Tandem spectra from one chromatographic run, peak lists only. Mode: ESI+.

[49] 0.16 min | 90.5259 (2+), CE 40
{56.965  100, 76.515  59, 67.510  43, 85.521  15, 88.023  12, 58.505  8, 79.018  7, 60.045  2}

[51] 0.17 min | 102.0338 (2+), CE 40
{56.965  100, 76.515  55, 67.510  46, 88.023  34, 79.018  25, 55.055  21, 60.045  18, 83.049  10, 58.505  8, 85.521  7, 59.049  6, 97.029  5, 84.960  3, 61.040  2}

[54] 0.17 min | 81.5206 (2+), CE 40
{56.965  100, 76.515  53, 67.510  48, 71.029  12, 79.054  11, 58.505  8, 59.521  7, 85.521  7, 60.958  6, 53.039  3, 88.023  3}

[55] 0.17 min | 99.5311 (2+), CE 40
{76.515  100, 56.965  85, 85.521  72, 67.510  36, 87.004  26, 88.023  20, 60.045  17, 113.963  12, 79.018  12, 131.974  8, 115.964  7, 88.004  6, 72.937  6, 81.070  5, 72.044  5, 97.010  5, 94.526  5, 71.049  5}

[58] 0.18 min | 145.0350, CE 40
{84.960  100, 122.019  61, 102.970  25, 56.965  19, 97.008  18, 120.981  13, 78.997  5, 121.966  4, 99.003  3, 85.963  3}

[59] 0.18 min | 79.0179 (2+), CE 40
{56.965  100, 76.515  47, 67.510  40, 85.521  8, 60.045  5, 58.505  4, 74.975  4, 88.023  2, 79.018  2}

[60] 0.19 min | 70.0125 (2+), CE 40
{56.965  100, 76.515  52, 67.510  40, 68.050  9, 53.003  6, 123.308  5, 99.511  5, 120.388  5, 94.467  5, 106.902  5, 72.517  4}

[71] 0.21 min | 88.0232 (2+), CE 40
{56.965  100, 76.515  78, 85.521  42, 67.510  29, 60.045  15, 88.023  6, 70.065  6, 74.976  4, 58.505  4, 79.018  3, 71.049  3, 94.526  2, 58.066  2}

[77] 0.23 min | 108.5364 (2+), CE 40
{76.515  100, 85.520  84, 56.965  59, 97.029  34, 60.045  33, 67.054  31, 134.012  27, 67.510  24, 88.023  23, 116.002  14, 80.050  12, 81.070  12, 97.991  8, 106.034  8, 79.054  7, 125.961  4, 79.018  4, 96.044  4}

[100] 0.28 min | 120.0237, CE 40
{60.045  100, 84.960  24, 97.008  20, 61.040  20, 120.023  15, 56.965  7, 102.970  7, 61.048  6, 78.997  4, 90.948  2, 72.937  2}

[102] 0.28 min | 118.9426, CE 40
{60.045  100, 72.937  4, 58.065  4, 90.948  4, 59.073  3, 56.943  3, 97.008  3}

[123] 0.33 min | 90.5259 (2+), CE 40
{56.965  100, 76.515  58, 67.510  38, 85.520  14, 88.023  11, 79.018  7, 58.505  6}

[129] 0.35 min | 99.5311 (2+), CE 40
{76.515  100, 56.965  89, 85.521  53, 67.510  37, 88.023  22, 79.018  17, 60.045  15, 58.505  8, 72.044  6, 97.008  6, 97.029  5, 71.049  4, 81.070  4, 74.975  4, 87.004  4, 94.526  4, 77.013  3, 86.018  3}

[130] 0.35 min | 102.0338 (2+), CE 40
{56.965  100, 84.960  50, 76.515  42, 67.510  36, 60.045  36, 55.055  28, 88.023  23, 79.018  21, 83.049  10, 59.049  8, 120.981  7, 85.028  7, 58.505  5, 85.521  4, 60.958  4, 57.070  4, 97.008  4, 78.512  4}

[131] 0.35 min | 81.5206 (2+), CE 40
{56.965  100, 76.515  48, 67.510  45, 60.958  9, 78.512  7, 69.507  7, 85.521  7, 79.054  7, 71.029  6, 59.521  5, 58.505  4, 53.039  3}

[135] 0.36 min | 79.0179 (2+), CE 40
{56.965  100, 76.515  50, 67.510  35, 85.521  9, 58.505  5, 88.023  3, 60.045  3, 74.975  3}

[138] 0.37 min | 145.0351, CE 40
{84.960  100, 102.970  26, 122.019  21, 56.965  15, 120.981  12, 97.008  6, 116.966  4, 118.035  4, 128.020  3}

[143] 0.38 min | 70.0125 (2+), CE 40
{56.965  100, 76.515  47, 67.510  33, 85.520  5, 107.412  3, 67.457  2, 79.099  2, 82.060  2, 92.019  2, 81.794  2, 54.623  2, 120.585  2}

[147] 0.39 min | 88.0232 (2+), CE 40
{56.965  100, 76.515  72, 85.521  39, 67.510  27, 60.045  12, 88.023  6, 79.018  4, 70.065  4, 74.976  4, 58.505  4, 94.526  2}

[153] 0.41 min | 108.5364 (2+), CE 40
{76.515  100, 85.520  95, 56.965  64, 60.045  35, 97.029  34, 67.055  28, 88.023  24, 134.012  24, 67.510  23, 116.002  14, 81.070  13, 80.050  10, 79.054  6, 106.034  6, 72.937  6, 152.022  6, 81.045  6, 90.903  6}

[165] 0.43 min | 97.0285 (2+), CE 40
{56.965  100, 76.515  99, 85.521  79, 97.029  39, 60.045  27, 67.510  18, 134.012  12, 80.013  11, 56.050  10, 55.055  10, 79.054  9, 69.034  9, 88.023  9, 83.523  8, 70.040  8, 79.018  8, 94.526  8, 74.976  7}

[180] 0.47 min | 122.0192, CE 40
{122.019  100, 84.960  85, 97.008  45, 56.965  35, 102.970  21, 99.003  13, 88.023  11, 61.040  10, 95.049  9, 78.997  7, 79.018  3, 105.003  3, 79.054  3, 67.054  3, 105.030  2, 60.987  2, 94.040  2, 94.065  2}

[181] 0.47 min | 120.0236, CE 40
{60.045  100, 84.960  61, 97.008  31, 61.040  27, 120.023  23, 102.970  18, 56.965  14, 90.947  5, 78.997  5, 56.943  4, 61.048  3, 72.937  3, 108.958  3}

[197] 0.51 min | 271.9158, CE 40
{84.960  100, 192.912  60, 178.790  55, 95.955  54, 249.308  53, 229.259  50, 238.107  49, 51.952  47, 55.008  46}

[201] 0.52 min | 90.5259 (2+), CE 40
{56.965  100, 76.515  54, 67.510  47, 88.023  9, 79.018  9, 85.521  9, 58.505  8}

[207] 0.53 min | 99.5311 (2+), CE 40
{56.965  100, 76.515  93, 85.520  58, 67.510  37, 88.023  21, 79.018  17, 60.045  12, 72.044  7, 97.008  7, 58.505  5, 97.029  5, 74.975  3, 71.049  2}

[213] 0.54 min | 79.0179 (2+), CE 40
{56.965  100, 76.515  49, 67.510  35, 85.521  10, 97.008  5, 58.505  4, 60.045  2, 88.023  2}

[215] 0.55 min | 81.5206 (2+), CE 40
{56.965  100, 67.510  43, 76.515  43, 60.958  11, 78.512  9, 69.507  8, 71.029  5, 79.054  5, 85.520  4, 58.505  2, 53.039  2}

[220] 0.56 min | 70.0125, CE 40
{56.965  100, 67.510  38, 58.505  3}

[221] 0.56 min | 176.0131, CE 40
{125.002  100, 97.008  78, 106.992  17, 78.997  16, 55.935  15, 166.029  11, 138.034  11, 146.961  8, 128.951  7, 176.013  7, 148.018  6, 158.003  5, 90.948  5, 72.937  5, 153.956  4, 135.945  2, 84.960  2, 125.961  2}

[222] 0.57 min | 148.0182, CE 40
{97.008  100, 84.960  39, 148.018  24, 120.023  22, 138.034  15, 102.970  11, 78.997  11, 88.953  9, 120.981  8, 56.965  6, 125.961  6, 130.008  6, 124.018  4, 130.029  3, 73.084  3, 107.950  3, 125.002  3, 71.929  3}

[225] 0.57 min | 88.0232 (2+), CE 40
{56.965  100, 76.515  66, 85.521  34, 67.510  34, 88.023  8, 60.045  7, 79.018  5, 58.505  5, 74.975  3}

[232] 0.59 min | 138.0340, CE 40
{138.034  100, 84.960  50, 102.970  16, 56.965  12, 90.948  11, 114.971  10, 115.970  9, 72.937  9, 97.008  9, 120.981  8, 56.942  6, 108.958  6, 120.023  2, 78.997  2, 93.070  2, 91.948  2, 55.054  2, 55.935  1}

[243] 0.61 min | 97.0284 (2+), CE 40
{56.965  100, 76.515  95, 85.521  67, 78.997  23, 67.510  19, 60.045  17, 88.023  16, 97.028  15, 83.523  9, 134.012  8, 60.987  8, 79.018  7, 94.526  6, 56.050  6, 74.975  5, 116.002  4, 80.013  4, 77.013  4}

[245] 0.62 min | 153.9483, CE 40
{97.008  100, 125.003  41, 109.959  16, 78.997  12, 107.001  12, 55.935  11, 125.011  6, 90.948  5, 130.017  5, 72.937  5, 120.033  4, 56.965  4, 88.952  4, 102.022  4, 106.993  3, 99.004  3, 84.960  3, 101.972  2}

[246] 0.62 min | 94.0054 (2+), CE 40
{71.029  100, 94.005  93, 80.035  48, 56.965  34, 59.521  22, 58.029  19, 71.530  15, 68.527  15, 84.960  9, 76.979  9, 80.510  5, 64.955  5, 67.510  4, 76.515  4, 72.028  4, 100.024  3, 59.037  3, 62.024  3}

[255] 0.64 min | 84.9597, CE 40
{56.965  100, 84.960  42, 56.050  4, 67.055  4, 71.952  3, 57.070  3, 57.034  2}

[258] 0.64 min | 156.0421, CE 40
{62.982  100, 156.042  22, 110.071  19, 142.972  5, 72.088  4}

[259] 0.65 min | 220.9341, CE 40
{90.977  100, 149.266  3, 187.028  3, 85.860  3, 199.056  3, 110.450  2}

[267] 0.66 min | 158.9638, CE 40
{90.977  100}

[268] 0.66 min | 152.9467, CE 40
{107.459  100, 106.326  90, 93.704  87}

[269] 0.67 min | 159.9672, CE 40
{90.977  100, 91.980  3}

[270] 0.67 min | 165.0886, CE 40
{96.922  100, 155.043  11, 161.831  11, 71.042  10}

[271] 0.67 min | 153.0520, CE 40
{142.366  100, 82.945  98, 75.088  81, 69.268  79}

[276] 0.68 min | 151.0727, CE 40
{82.945  100, 90.977  5, 62.982  2}

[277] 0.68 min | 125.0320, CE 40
{82.945  100, 98.109  71, 111.122  64, 94.947  63, 65.996  57}

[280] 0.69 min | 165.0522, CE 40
{96.922  100, 109.752  5, 143.567  4, 131.916  4, 78.700  4, 80.948  4}

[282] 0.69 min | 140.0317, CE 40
{80.948  100, 82.945  68, 74.096  7}

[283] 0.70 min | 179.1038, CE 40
{137.068  100, 133.037  80, 80.948  56, 162.064  28, 175.917  16, 94.115  14, 63.905  12}

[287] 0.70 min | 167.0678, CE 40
{95.060  100, 69.034  46, 124.087  29, 76.989  22}

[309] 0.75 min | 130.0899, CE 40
{84.044  100, 56.050  6, 85.028  4, 85.048  3}

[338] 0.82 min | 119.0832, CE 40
{59.073  100, 58.066  83, 92.076  4, 60.077  3, 56.069  2, 105.874  2}

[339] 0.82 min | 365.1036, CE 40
{365.106  100, 203.051  6, 104.001  5, 72.045  4}

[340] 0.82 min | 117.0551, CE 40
{59.073  100, 58.065  84, 70.065  51, 71.069  5}

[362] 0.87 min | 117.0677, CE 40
{70.065  100, 71.069  9}

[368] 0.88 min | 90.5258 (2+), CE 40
{56.965  100, 76.515  48, 67.510  45, 88.023  9, 79.018  8, 85.521  7, 58.505  7}

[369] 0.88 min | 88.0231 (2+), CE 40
{56.965  100, 76.515  56, 67.510  34, 71.049  22, 85.520  22, 88.023  8, 60.045  8, 77.013  6, 79.018  6, 70.065  5, 58.505  5, 86.018  4, 74.975  3}

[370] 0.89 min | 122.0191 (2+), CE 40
{84.960  100, 122.019  74, 88.023  72, 79.018  60, 56.965  48, 97.008  30, 102.970  23, 61.040  22, 76.515  18, 67.510  14, 95.049  8, 99.003  8, 97.029  8, 78.997  6, 105.003  4, 79.054  4, 85.520  3}

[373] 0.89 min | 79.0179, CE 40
{56.965  100, 76.515  46, 67.510  40, 58.505  6, 74.976  2, 61.040  2, 59.073  2}

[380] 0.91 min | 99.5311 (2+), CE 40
{56.965  100, 76.515  82, 67.510  43, 85.521  35, 88.023  29, 79.018  23, 97.008  11, 72.045  9, 77.013  9, 58.505  8, 60.045  7, 71.049  6, 97.029  6, 69.034  5, 86.018  4, 55.018  3, 74.975  3, 77.017  2}

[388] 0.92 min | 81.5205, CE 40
{56.965  100, 60.958  16, 53.039  10, 79.054  3, 71.029  3}

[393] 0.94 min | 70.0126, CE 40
{56.965  100, 67.510  35, 55.260  4, 64.902  3, 50.057  3, 51.608  3}

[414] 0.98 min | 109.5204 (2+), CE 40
{56.965  100, 76.515  28, 98.012  21, 85.521  18, 67.054  17, 81.034  14, 57.034  12, 107.018  9, 90.903  6, 116.002  5, 89.007  5, 60.045  5, 85.028  4, 86.518  4, 53.039  4, 97.991  4, 90.948  4, 82.065  4}

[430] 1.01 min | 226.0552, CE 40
{72.937  100, 114.066  86, 90.948  78, 131.974  69, 106.972  53, 131.048  51, 70.088  47}

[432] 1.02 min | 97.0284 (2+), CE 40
{97.029  100, 56.965  56, 76.515  38, 69.034  36, 85.521  27, 67.510  10, 56.050  9, 78.997  8, 88.023  8, 80.013  7, 60.045  7, 77.013  7, 79.018  6, 86.018  6, 55.055  6, 70.029  6, 83.523  5, 69.045  5}

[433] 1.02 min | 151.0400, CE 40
{122.019  100, 99.004  68, 90.903  57, 105.003  42, 92.900  41, 56.965  30, 123.014  16, 97.008  15, 128.019  15, 100.024  13, 86.993  13, 118.035  13, 116.986  12, 72.937  9, 98.975  8, 116.926  8, 92.950  7, 134.995  7}

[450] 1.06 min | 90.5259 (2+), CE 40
{56.965  100, 76.515  57, 67.510  41, 85.520  11, 88.023  11, 79.018  8, 58.505  6, 74.975  2}

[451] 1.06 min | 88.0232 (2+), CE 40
{56.965  100, 76.515  58, 67.510  38, 85.521  22, 60.045  7, 88.023  6, 79.018  6, 58.505  6, 77.013  4, 70.065  4, 74.976  3}

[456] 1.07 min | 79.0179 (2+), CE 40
{56.965  100, 76.515  48, 67.510  34, 85.521  9, 58.505  4, 74.975  2, 88.023  2}

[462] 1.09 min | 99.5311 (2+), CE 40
{56.965  100, 76.515  77, 67.510  44, 85.521  33, 88.023  30, 79.018  20, 97.008  11, 72.045  10, 58.505  6, 60.045  6, 71.049  5, 86.018  4, 74.975  4, 77.013  4, 97.029  3}

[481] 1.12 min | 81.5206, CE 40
{56.965  100, 60.958  15, 53.039  4, 79.055  4, 74.976  2, 57.015  2}

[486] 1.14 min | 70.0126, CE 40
{56.965  100, 67.510  36, 63.339  4, 66.901  4, 65.101  4, 64.373  4}

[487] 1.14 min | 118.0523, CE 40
{72.081  100, 55.055  20, 73.084  2}

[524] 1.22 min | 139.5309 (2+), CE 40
{56.965  100, 74.097  96, 92.012  93, 55.018  71, 146.997  65, 165.007  62, 101.018  58, 96.044  51, 128.986  49, 183.017  35, 100.991  29, 84.960  27, 111.968  26, 54.947  25, 110.975  15, 129.979  12, 114.089  12, 70.942  10}

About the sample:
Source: Canis lupus familiaris
MS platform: Thermo Q Exactive Orbitrap
Material: serum
Sample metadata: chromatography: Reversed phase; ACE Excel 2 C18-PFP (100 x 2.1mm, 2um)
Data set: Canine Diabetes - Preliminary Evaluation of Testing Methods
